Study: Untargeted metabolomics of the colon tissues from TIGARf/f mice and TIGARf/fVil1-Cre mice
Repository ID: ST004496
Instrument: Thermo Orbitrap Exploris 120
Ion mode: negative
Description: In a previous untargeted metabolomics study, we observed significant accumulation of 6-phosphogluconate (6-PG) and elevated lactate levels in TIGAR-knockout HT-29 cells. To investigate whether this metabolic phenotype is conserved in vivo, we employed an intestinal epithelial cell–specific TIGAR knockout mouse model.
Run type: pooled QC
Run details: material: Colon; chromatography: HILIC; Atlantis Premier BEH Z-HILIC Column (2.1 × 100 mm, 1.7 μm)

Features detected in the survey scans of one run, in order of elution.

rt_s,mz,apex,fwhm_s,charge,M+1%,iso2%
339,340.9928,5.1e5,7,-,-,-
339,282.0289,4.0e6,2,1,7,7
339,105.0193,9.8e5,2,-,-,-
339,512.8226,9.3e5,4,-,-,-
339,236.9027,8.9e5,4,-,-,-
339,174.9469,7.9e5,8,-,-,-
339,390.8997,6.9e5,3,-,-,-
339,360.9701,6.5e5,7,-,-,-
339,273.0381,5.5e5,3,-,-,-
339,412.8818,4.4e5,4,-,-,-
339,292.9235,1.9e6,4,-,-,-
339,278.9496,1.4e6,3,-,-,-
339,398.8857,7.3e5,4,-,-,-
339,334.8797,7.2e5,4,-,-,-
339,316.8691,6.0e5,4,-,-,-
339,196.9507,5.4e5,2,-,-,-
339,227.0232,5.1e5,2,-,-,-
339,330.8794,4.7e5,5,-,-,-
339,198.9179,2.3e6,4,-,-,-
339,314.9054,1.7e6,6,-,-,-
339,320.9783,5.3e5,3,-,-,-
340,216.9284,2.9e6,6,-,-,-
340,225.0169,1.1e6,3,-,-,-
340,80.9633,6.4e5,4,-,-,-
340,202.0788,3.8e6,11,1,14,-
340,362.9858,3.0e6,2,-,-,-
340,203.0866,2.1e6,5,-,-,-
340,509.0441,6.6e5,2,-,-,-
340,558.9402,5.6e5,3,-,-,-
340,485.0464,5.0e5,3,-,-,-
340,322.9940,4.6e5,2,-,-,-
340,608.9849,4.4e5,2,-,-,-
341,462.9267,2.5e6,3,1,8,-
341,460.9629,1.6e6,3,-,-,-
341,534.1228,1.5e6,3,1,17,-
341,633.1199,1.3e6,2,1,18,-
341,607.0214,6.7e5,2,-,-,-
341,535.1432,5.0e5,2,-,-,-
341,378.9598,4.3e5,7,-,-,-
341,201.0710,1.2e6,12,-,-,-
